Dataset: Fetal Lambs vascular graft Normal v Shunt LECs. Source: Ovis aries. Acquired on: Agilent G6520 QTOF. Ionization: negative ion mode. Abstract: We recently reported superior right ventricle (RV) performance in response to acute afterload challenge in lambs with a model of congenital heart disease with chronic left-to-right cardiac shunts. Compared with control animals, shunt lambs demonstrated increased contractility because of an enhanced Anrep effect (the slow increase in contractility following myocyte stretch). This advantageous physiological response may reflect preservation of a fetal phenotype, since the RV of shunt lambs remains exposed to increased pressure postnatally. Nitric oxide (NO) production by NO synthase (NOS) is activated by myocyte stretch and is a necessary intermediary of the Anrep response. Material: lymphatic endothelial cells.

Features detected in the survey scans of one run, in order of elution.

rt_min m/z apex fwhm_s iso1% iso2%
12.91 983.675 1.4e3 13 - -
12.93 282.003 2.3e3 10 - -
12.93 382.998 2.2e3 17 - -
12.94 401.048 2.3e3 31 - -
12.94 530.978 1.3e3 36 - -
12.96 554.938 2.0e3 28 - -
12.98 260.023 3.7e3 14 - -
12.98 319.052 2.8e3 41 - -
12.98 343.010 2.4e3 31 - -
12.98 588.838 1.5e3 8 - -
12.99 299.171 4.5e3 26 - -
12.99 331.002 1.6e3 9 - -
12.99 683.267 1.3e3 78 - -
13.01 373.053 2.8e3 16 - -
13.01 479.007 2.1e3 14 - -
13.01 448.973 2.0e3 29 - -
13.01 300.981 1.6e3 12 - -
13.03 221.014 3.8e3 20 - -
13.03 387.033 2.1e3 7 - -
13.03 143.107 1.8e3 134 - -
13.03 349.097 1.8e3 10 - -
13.03 570.966 1.7e3 35 - -
13.03 465.000 1.6e3 44 - -
13.03 353.175 1.5e3 10 - -
13.03 939.838 1.3e3 10 - -
13.04 737.042 1.7e3 26 - -
13.04 565.101 1.6e3 19 - -
13.04 335.073 1.5e3 20 - -
13.04 521.030 1.4e3 16 - -
13.06 382.994 2.1e3 32 - -
13.06 631.076 1.7e3 24 - -
13.06 349.094 1.7e3 40 - -
13.06 544.993 1.7e3 27 - -
13.06 419.149 1.6e3 22 - -
13.06 459.136 1.5e3 13 - -
13.06 228.104 1.5e3 21 - -
13.06 908.762 1.4e3 17 - -
13.08 305.024 2.9e3 38 - -
13.08 415.069 2.8e3 31 - -
13.08 584.974 1.6e3 22 - -
